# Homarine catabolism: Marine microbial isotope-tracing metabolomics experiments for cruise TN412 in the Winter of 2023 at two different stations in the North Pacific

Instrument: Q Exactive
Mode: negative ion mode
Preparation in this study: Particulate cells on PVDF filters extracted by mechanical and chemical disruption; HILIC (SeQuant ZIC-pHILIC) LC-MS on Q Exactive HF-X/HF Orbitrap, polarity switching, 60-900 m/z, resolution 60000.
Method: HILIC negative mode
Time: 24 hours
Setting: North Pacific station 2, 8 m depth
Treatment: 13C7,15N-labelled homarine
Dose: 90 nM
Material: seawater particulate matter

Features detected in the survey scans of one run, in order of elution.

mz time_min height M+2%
64.018 23.42 3.4e4 -
68.024 23.44 4.4e4 -
164.939 23.44 3.4e4 -
61.998 23.45 8.2e4 -
151.025 23.47 4.5e4 -
123.030 23.48 8.6e4 -
215.009 23.50 5.1e4 -
61.005 23.50 4.5e4 -
234.099 23.50 4.3e4 -
129.055 23.50 4.0e4 -
61.001 23.51 1.9e5 -
158.071 23.51 4.6e4 -
146.046 23.51 4.4e4 -
138.038 23.51 3.9e4 -
110.024 23.53 2.6e5 -
100.039 23.53 1.9e5 -
80.000 23.53 8.3e4 -
80.024 23.53 6.2e4 -
117.928 23.53 4.4e4 -
231.088 23.53 4.3e4 -
61.017 23.54 2.9e5 -
216.089 23.54 1.1e5 -
142.040 23.54 9.6e4 -
147.055 23.54 8.3e4 -
103.029 23.54 6.9e4 -
110.037 23.54 5.6e4 -
230.105 23.54 5.0e4 -
61.037 23.54 5.0e4 -
170.046 23.54 5.0e4 -
255.100 23.54 4.6e4 -
241.084 23.54 4.0e4 -
151.070 23.54 3.8e4 -
226.918 23.54 3.7e4 -
183.067 23.56 7.8e4 -
175.025 23.56 5.2e4 -
179.045 23.56 4.8e4 -
233.068 23.56 4.0e4 -
190.918 23.58 4.5e4 -
215.068 23.58 4.5e4 -
157.025 23.58 4.1e4 -
188.065 23.58 3.8e4 -
198.052 23.58 3.7e4 -
89.980 23.65 5.6e4 -
226.073 23.65 5.1e4 -
109.023 23.67 5.3e4 -
258.100 23.67 3.8e4 -
107.043 23.70 3.1e5 -
121.028 23.70 1.4e5 -
199.062 23.70 9.2e4 -
61.027 23.70 8.2e4 -
174.078 23.70 7.8e4 -
148.014 23.70 7.4e4 -
93.019 23.70 6.8e4 -
161.035 23.70 4.6e4 -
87.027 23.70 4.2e4 -
123.066 23.70 3.7e4 -
94.992 23.71 2.7e5 -
93.033 23.71 2.6e5 -
214.082 23.71 1.1e5 -
172.051 23.71 1.1e5 -
95.060 23.71 8.9e4 -
145.040 23.71 7.9e4 -
176.082 23.71 6.4e4 -
122.071 23.71 6.0e4 -
107.060 23.71 5.1e4 -
149.082 23.71 4.3e4 -
124.059 23.71 3.6e4 -
92.049 23.73 1.3e5 -
93.045 23.73 1.1e5 -
174.041 23.73 7.0e4 -
164.065 23.73 6.5e4 -
164.057 23.73 6.0e4 -
215.057 23.73 4.9e4 -
226.918 23.73 4.3e4 -
124.077 23.73 4.0e4 -
100.998 23.74 7.1e4 -
135.982 23.74 4.2e4 -
218.104 23.74 3.5e4 -
190.918 23.74 3.5e4 -
141.030 23.76 3.0e5 -
117.045 23.76 9.4e4 -
143.035 23.76 7.3e4 -
153.041 23.76 7.1e4 -
153.049 23.76 5.0e4 -
233.068 23.76 4.5e4 -
229.084 23.76 4.3e4 -
70.029 23.76 4.3e4 -
108.008 23.76 4.1e4 -
162.049 23.76 3.7e4 -
89.013 23.78 2.9e5 -
117.020 23.78 2.1e5 -
165.077 23.78 1.3e5 -
118.004 23.78 1.0e5 -
115.029 23.78 9.7e4 -
184.072 23.78 8.3e4 -
178.073 23.78 6.6e4 -
195.088 23.78 6.4e4 -
63.961 23.78 6.3e4 -
112.027 23.78 6.0e4 -
234.099 23.78 5.8e4 -
